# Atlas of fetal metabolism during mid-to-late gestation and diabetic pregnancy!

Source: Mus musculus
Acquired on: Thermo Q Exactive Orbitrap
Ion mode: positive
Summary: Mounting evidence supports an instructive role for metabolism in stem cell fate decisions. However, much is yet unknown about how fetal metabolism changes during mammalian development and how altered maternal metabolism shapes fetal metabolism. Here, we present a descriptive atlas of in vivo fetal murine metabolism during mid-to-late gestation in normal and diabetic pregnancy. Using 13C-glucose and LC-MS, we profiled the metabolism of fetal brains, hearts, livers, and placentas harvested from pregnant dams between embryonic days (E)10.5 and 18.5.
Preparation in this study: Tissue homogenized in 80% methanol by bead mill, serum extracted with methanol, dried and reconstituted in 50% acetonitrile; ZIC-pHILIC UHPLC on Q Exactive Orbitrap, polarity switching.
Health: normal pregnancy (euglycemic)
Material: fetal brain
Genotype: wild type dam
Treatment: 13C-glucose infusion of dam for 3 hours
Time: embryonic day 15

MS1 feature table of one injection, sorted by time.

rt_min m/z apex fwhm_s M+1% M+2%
8.57 212.138 4.3e4 41 - -
8.57 468.014 2.5e4 12 - -
8.57 506.012 2.1e4 15 - -
8.57 304.247 1.5e4 38 - -
8.57 193.032 1.4e4 15 - -
8.62 494.079 1.6e5 16 - -
8.62 749.104 1.3e5 15 29 -
8.62 142.071 1.0e5 19 - -
8.62 235.091 9.6e4 25 - -
8.62 142.005 6.4e4 22 - -
8.62 890.123 5.8e4 16 - -
8.62 469.104 4.1e4 19 - -
8.62 175.082 3.7e4 22 - -
8.62 156.128 3.6e4 66 - -
8.62 433.052 3.5e4 19 - -
8.62 382.066 3.3e4 12 - -
8.62 382.132 3.3e4 19 - -
8.62 422.222 3.1e4 22 - -
8.62 245.041 2.7e4 19 - -
8.62 262.068 1.8e4 25 - -
8.62 270.147 1.3e4 12 - -
8.67 142.009 1.9e5 12 - -
8.67 141.980 1.4e5 22 - -
8.67 710.071 1.4e5 22 22 -
8.67 220.003 1.3e5 28 - -
8.67 142.030 1.0e5 22 - -
8.67 635.097 8.5e4 12 - -
8.67 142.002 6.7e4 22 - -
8.67 851.090 6.4e4 19 - -
8.67 142.048 4.9e4 25 - -
8.67 156.056 4.6e4 47 - -
8.67 156.024 4.6e4 31 - -
8.67 212.173 3.7e4 25 - -
8.67 156.099 3.7e4 53 - -
8.67 142.017 3.1e4 22 - -
8.72 143.023 9.0e4 19 - -
8.72 847.118 8.5e4 12 - -
8.72 319.160 8.5e4 16 - -
8.72 157.073 7.1e4 41 - -
8.72 494.131 4.7e4 22 - -
8.72 212.117 2.9e4 25 - -
8.72 431.089 2.7e4 16 - -
8.72 264.039 2.7e4 16 - -
8.72 245.089 2.5e4 19 - -
8.72 312.130 2.2e4 16 - -
8.72 263.105 2.1e4 28 - -
8.72 335.102 1.7e4 16 - -
8.72 284.041 1.5e4 19 - -
8.77 142.007 2.1e5 16 - -
8.77 212.059 1.6e5 50 - -
8.77 446.044 1.2e5 19 - -
8.77 343.010 7.3e4 22 - -
8.77 466.018 7.2e4 16 - -
8.77 587.064 7.0e4 16 - -
8.77 156.054 6.4e4 22 - -
8.77 250.050 6.0e4 28 - -
8.77 304.160 4.0e4 16 - -
8.77 607.037 4.0e4 12 - -
8.77 156.069 3.9e4 25 - -
8.77 290.144 3.1e4 16 - -
8.77 305.107 2.7e4 22 - -
8.77 246.048 2.4e4 16 - -
8.77 146.164 2.3e4 12 - -
8.77 282.991 2.2e4 19 - -
8.77 205.021 2.2e4 19 - -
8.77 262.025 2.2e4 16 - -
8.77 217.081 2.0e4 66 - -
8.77 519.176 1.6e4 34 - -
8.77 144.101 1.4e4 25 - -
8.77 116.107 1.3e4 19 - -
8.82 305.026 2.1e5 25 - -
8.82 221.076 7.8e4 28 - -
8.82 349.053 5.3e4 22 - -
8.82 232.139 4.0e4 16 - -
8.82 233.148 3.8e4 13 - -
8.82 327.007 3.3e4 133 - -
8.82 179.981 2.9e4 38 - -
8.82 409.120 2.6e4 13 - -
8.82 136.096 1.9e4 25 - -
8.82 490.071 1.6e4 13 - -
8.82 137.045 1.3e4 16 - -
8.88 663.057 7.6e4 13 - -
8.88 205.034 5.1e4 38 - -
8.88 465.076 3.7e4 19 - -
8.88 247.139 2.6e4 19 - -
8.88 262.138 2.6e4 19 - -
8.88 219.133 2.3e4 13 - -
8.88 228.061 1.5e4 16 - -
8.88 185.989 1.4e4 19 - -
8.93 338.075 2.1e5 22 7 -
8.93 335.072 1.1e5 19 13 -
8.93 422.977 5.2e4 16 - -
8.93 522.039 3.7e4 13 - -
8.93 403.002 3.4e4 16 - -
8.93 256.262 2.6e4 19 - -
8.93 760.580 2.5e4 38 - -
8.93 476.091 2.4e4 13 - -
8.93 214.013 2.3e4 56 - -
8.93 380.156 2.1e4 25 - -
8.93 171.087 2.0e4 60 - -
8.93 212.148 1.9e4 41 - -
8.93 178.035 1.3e4 16 - -
8.93 208.190 1.3e4 76 - -
8.98 184.140 8.1e4 16 - -
8.98 233.112 7.6e4 19 - -
8.98 248.075 6.5e4 19 - -
8.98 248.086 6.1e4 22 - -
8.98 618.197 4.7e4 35 - -
8.98 299.968 4.5e4 25 - -
8.98 502.942 3.1e4 12 - -
8.98 457.924 2.9e4 19 - -
8.98 286.126 2.8e4 32 - -
8.98 249.078 2.6e4 16 - -
8.98 522.200 2.6e4 22 - -
8.98 250.082 2.4e4 19 - -
8.98 294.080 2.3e4 12 - -
8.98 209.058 2.2e4 31 - -
8.98 304.078 2.1e4 16 - -
8.98 189.113 1.8e4 131 - -
8.98 150.058 1.5e4 41 - -
9.03 205.081 1.3e5 19 - -
9.03 389.130 1.2e5 19 - -
9.03 194.117 1.2e5 428 - -
9.03 402.054 7.4e4 22 25 -
9.03 310.085 5.0e4 35 - -
9.03 379.934 4.9e4 19 - -
9.03 88.112 4.7e4 25 - -
9.03 261.984 3.6e4 25 - -
9.03 112.050 3.5e4 22 - -
9.03 190.070 3.4e4 25 - -
9.03 135.048 3.4e4 22 - -
9.03 152.073 3.0e4 28 - -
9.03 306.092 2.9e4 25 - -
9.03 212.032 2.8e4 19 - -
9.03 686.060 2.7e4 16 - -
9.03 203.060 2.4e4 13 - -
9.03 86.035 2.3e4 25 - -
9.03 316.143 2.1e4 19 - -
9.03 329.155 2.1e4 12 - -
9.03 284.133 1.8e4 22 - -
9.03 784.154 1.8e4 16 - -
9.03 219.060 1.7e4 12 - -
9.03 190.118 1.7e4 12 - -
9.03 139.050 1.6e4 209 - -
9.03 210.060 1.5e4 28 - -
9.03 128.070 1.3e4 41 - -
9.08 212.105 1.6e5 108 - -
9.08 588.084 1.1e5 19 - -
9.08 562.152 5.5e4 16 - -
9.08 617.946 5.5e4 41 - -
9.08 98.984 5.1e4 16 - -
9.08 279.685 5.0e4 22 - -
9.08 617.820 5.0e4 47 68 -
9.08 459.900 4.7e4 13 - -
9.08 212.111 4.0e4 108 - -
9.08 469.047 3.5e4 19 - -
9.08 132.101 3.4e4 136 - -
9.08 310.095 3.1e4 48 - -
9.08 706.080 2.9e4 32 - -
9.08 122.081 2.8e4 276 - -
9.08 181.070 2.8e4 13 - -
9.08 285.120 2.7e4 22 - -
9.08 330.074 2.6e4 19 - -
9.08 156.083 2.4e4 35 - -
9.08 249.045 2.4e4 16 - -
9.08 706.223 2.3e4 41 - -
9.08 496.968 2.3e4 19 - -
9.08 706.366 2.2e4 47 - -
9.08 266.086 2.1e4 13 - -
9.08 346.039 2.1e4 25 - -
9.08 247.047 1.8e4 25 - -
9.08 238.091 1.4e4 29 - -
9.08 401.916 1.3e4 19 - -
9.08 172.109 1.2e4 13 - -
9.08 150.075 1.2e4 66 - -
9.14 198.075 1.5e5 19 14 -
9.14 213.093 1.0e5 146 - -
9.14 243.025 1.0e5 25 24 16
9.14 227.222 1.0e5 38 13 -
9.14 184.006 7.9e4 22 - -
9.14 618.071 6.6e4 41 - -
9.14 215.101 6.1e4 19 - -
9.14 152.070 5.5e4 22 - -
9.14 203.020 5.1e4 19 - -
9.14 333.085 4.8e4 57 - -
9.14 256.927 4.7e4 22 - -
9.14 203.042 4.4e4 13 - -
9.14 202.975 4.0e4 13 - -
9.14 414.882 3.8e4 19 - -
9.14 386.144 3.4e4 13 - -
9.14 336.892 3.1e4 19 - -
9.14 278.908 2.8e4 22 - -
9.14 304.058 2.7e4 19 - -
9.14 262.091 2.3e4 25 - -
9.14 220.057 2.3e4 16 - -
9.14 290.170 2.2e4 16 - -
9.14 276.073 2.2e4 22 - -
9.14 353.919 2.2e4 19 - -
9.14 309.014 2.2e4 16 - -
9.14 301.069 1.9e4 25 - -
9.14 260.043 1.9e4 16 - -
9.14 359.960 1.9e4 19 - -
9.14 618.447 1.8e4 47 - -
9.14 246.035 1.8e4 16 - -
9.14 512.946 1.7e4 19 - -
9.14 89.071 1.7e4 109 - -
9.14 166.086 1.5e4 118 - -
9.19 261.036 1.8e5 22 22 17
9.19 283.018 8.5e4 22 23 -
9.19 264.046 4.3e4 22 - -
9.19 282.099 4.2e4 32 - -
9.19 705.938 3.3e4 25 - -
9.19 109.076 2.6e4 26 - -
9.19 617.696 2.5e4 32 - -
9.19 398.992 2.3e4 22 - -
9.19 332.052 2.3e4 25 - -
9.19 281.072 2.1e4 25 - -
9.19 266.049 2.0e4 13 - -
9.19 358.874 1.8e4 19 - -
9.19 284.082 1.8e4 19 - -
9.19 280.069 1.7e4 19 - -
9.19 104.042 1.6e4 57 - -
9.19 282.220 1.2e4 44 - -
9.19 154.086 9.8e3 22 - -
9.25 310.112 2.0e5 19 - -
9.25 204.061 1.8e5 19 - -
9.25 126.102 1.5e5 29 - -
9.25 312.118 1.5e5 19 - -
9.25 311.115 1.2e5 19 - -
9.25 212.014 1.0e5 19 - -
9.25 273.036 9.7e4 19 - -
9.25 316.132 9.3e4 19 - -
9.25 313.122 8.9e4 19 - -
9.25 171.005 6.6e4 19 - -
9.25 188.175 6.5e4 139 - -
9.25 212.179 6.1e4 29 - -
9.25 275.042 5.3e4 16 - -
9.25 314.125 5.0e4 19 - -
9.25 308.073 4.7e4 16 - -
9.25 228.122 4.7e4 96 - -
9.25 247.102 4.6e4 16 - -
9.25 313.028 4.4e4 16 - -
9.25 176.961 3.8e4 35 - -
9.25 317.135 3.7e4 16 - -
9.25 291.046 3.7e4 19 - -
9.25 219.005 3.7e4 19 - -
9.25 274.039 3.6e4 23 - -
9.25 261.119 3.4e4 54 - -
9.25 318.138 3.4e4 16 - -
9.25 267.056 3.4e4 16 - -
9.25 276.046 3.3e4 16 - -
9.25 315.128 2.8e4 16 - -
9.25 240.924 2.7e4 26 - -
9.25 104.059 2.7e4 57 - -
9.25 237.015 2.7e4 16 - -
9.25 315.034 2.4e4 13 - -
9.25 213.047 2.4e4 13 - -
9.25 188.031 2.4e4 16 - -
9.25 219.097 2.3e4 19 - -
9.25 314.031 2.1e4 13 - -
9.25 220.008 2.0e4 13 - -
9.25 290.062 1.8e4 13 - -
9.25 193.987 1.8e4 29 - -
9.25 221.011 1.7e4 16 - -
9.25 309.076 1.7e4 13 - -
9.25 218.124 1.6e4 13 - -
9.25 285.092 1.5e4 28 - -
9.25 500.021 1.4e4 13 - -
9.25 302.070 1.3e4 16 - -
9.30 347.166 3.4e4 16 - -
9.30 346.123 2.8e4 26 - -
9.30 321.057 2.6e4 22 - -
9.30 171.137 2.0e4 54 - -
9.30 161.128 1.3e4 29 - -
9.30 107.070 1.1e4 19 - -
9.35 231.010 1.9e5 16 - -
9.35 333.058 1.8e5 22 9 -
9.35 212.052 4.9e4 41 - -
9.35 338.013 4.6e4 19 - -
9.35 142.948 4.0e4 26 - -
9.35 303.046 4.0e4 22 - -
9.35 246.984 3.8e4 19 - -
9.35 428.077 3.2e4 19 - -
9.35 294.139 2.7e4 16 - -
9.35 708.077 2.6e4 13 - -
9.35 191.110 2.1e4 120 - -
9.35 198.943 1.7e4 23 - -
9.35 280.186 1.5e4 29 - -
9.35 554.076 1.5e4 13 - -
9.35 189.123 1.1e4 26 - -
9.35 186.112 1.1e4 70 - -
9.40 590.106 1.8e5 19 19 10
9.40 226.055 1.7e5 29 - -
9.40 316.031 1.3e5 22 - -
9.40 589.103 9.0e4 19 - -
9.40 589.041 7.7e4 13 40 -
9.40 665.036 3.9e4 16 - -
9.40 309.164 3.6e4 29 - -
9.40 592.051 3.6e4 13 - -
9.40 298.021 3.5e4 19 - -
9.40 212.139 3.0e4 61 - -
9.40 502.984 2.9e4 16 - -
9.40 205.118 2.8e4 19 - -
9.40 591.049 2.6e4 13 - -
9.40 596.059 2.5e4 51 - -
9.40 595.061 2.5e4 13 - -
9.40 214.970 2.4e4 48 - -
9.40 319.159 2.4e4 25 - -
9.40 198.027 2.3e4 13 - -
9.40 250.037 1.9e4 54 - -
9.40 117.066 1.4e4 196 - -
9.40 310.167 1.4e4 13 - -
9.40 206.102 1.1e4 29 - -
9.46 337.170 5.7e4 19 30 27
9.46 427.093 5.0e4 19 - -
9.46 212.077 4.1e4 85 - -
9.46 366.095 2.3e4 13 - -
9.46 567.059 2.3e4 16 - -
9.46 343.190 2.1e4 19 - -
9.46 145.133 2.0e4 25 - -
9.46 221.992 1.6e4 16 - -
9.46 227.211 1.1e4 41 - -
9.46 174.127 9.7e3 13 - -
9.51 205.154 2.1e5 22 9 -
9.51 212.011 1.4e5 64 - -
9.51 212.135 5.9e4 66 - -
9.51 212.114 5.6e4 57 - -
9.51 725.922 3.2e4 29 - -
9.51 681.066 2.7e4 25 - -
9.51 684.252 2.2e4 22 - -
9.51 141.113 2.2e4 862 - -
9.51 596.309 1.4e4 19 - -
9.51 315.184 1.4e4 13 - -
9.51 235.168 1.3e4 35 - -
9.51 225.122 1.2e4 25 - -
9.56 260.052 9.2e4 22 - -
9.56 348.068 7.7e4 25 - -
9.56 605.977 4.1e4 19 - -
9.56 649.019 3.7e4 25 - -
9.56 912.001 3.2e4 19 - -
9.56 327.595 3.1e4 13 - -
9.56 538.081 2.9e4 13 - -
9.56 426.989 2.8e4 32 - -
9.56 246.132 2.7e4 168 - -
9.56 318.176 2.6e4 19 - -
9.56 681.209 2.0e4 41 - -
9.56 719.087 1.8e4 32 - -
9.56 468.003 1.6e4 16 - -
9.56 128.070 1.4e4 78 - -
9.56 468.241 1.3e4 74 - -
9.56 421.198 1.2e4 22 - -
9.62 710.075 2.2e5 51 - -
9.62 212.059 2.1e5 38 8 -
9.62 190.107 2.0e5 382 - -
9.62 139.017 1.9e5 38 - -
9.62 621.566 1.8e5 35 - -
9.62 178.053 1.7e5 16 - -
9.62 621.191 1.6e5 28 59 -
9.62 256.164 1.4e5 581 14 -
9.62 546.996 1.3e5 22 21 13
9.62 134.044 1.2e5 19 - -
9.62 136.061 1.2e5 82 - -
9.62 179.057 1.1e5 16 - -
9.62 400.242 9.0e4 406 - -
9.62 710.504 7.8e4 32 - -
9.62 621.817 7.1e4 41 - -
9.62 228.195 6.5e4 571 14 -
9.62 180.044 6.2e4 35 - -
9.62 586.974 5.4e4 25 - -
9.62 513.017 5.0e4 22 - -
9.62 827.919 4.8e4 54 103 -
9.62 180.060 4.8e4 16 - -
9.62 97.991 4.5e4 45 - -
9.62 828.420 4.2e4 51 - -
9.62 257.148 4.1e4 143 - -
9.62 438.116 3.7e4 16 - -
9.62 135.048 3.6e4 19 - -
9.62 136.051 2.8e4 19 - -
9.62 589.007 2.6e4 19 - -
9.62 567.967 2.5e4 25 - -
9.62 425.043 2.5e4 32 - -
9.62 993.702 2.3e4 51 - -
9.62 97.028 1.9e4 19 - -
9.62 247.093 1.9e4 38 - -
9.62 426.047 1.8e4 16 - -
9.62 680.922 1.7e4 29 - -
9.62 152.056 1.4e4 13 - -
9.62 590.985 1.4e4 16 - -
9.62 933.974 1.4e4 13 - -
9.62 394.187 1.3e4 105 - -
9.62 157.028 1.1e4 28 - -
9.62 126.999 1.1e4 13 - -
9.62 427.050 1.0e4 13 - -
9.62 279.100 9.3e3 38 - -
9.62 175.107 8.4e3 25 - -
9.67 710.218 1.9e5 41 - -
9.67 709.788 1.7e5 48 - -
9.67 319.112 1.7e5 16 - -
9.67 627.946 1.0e5 25 28 18
9.67 710.361 9.9e4 48 - -
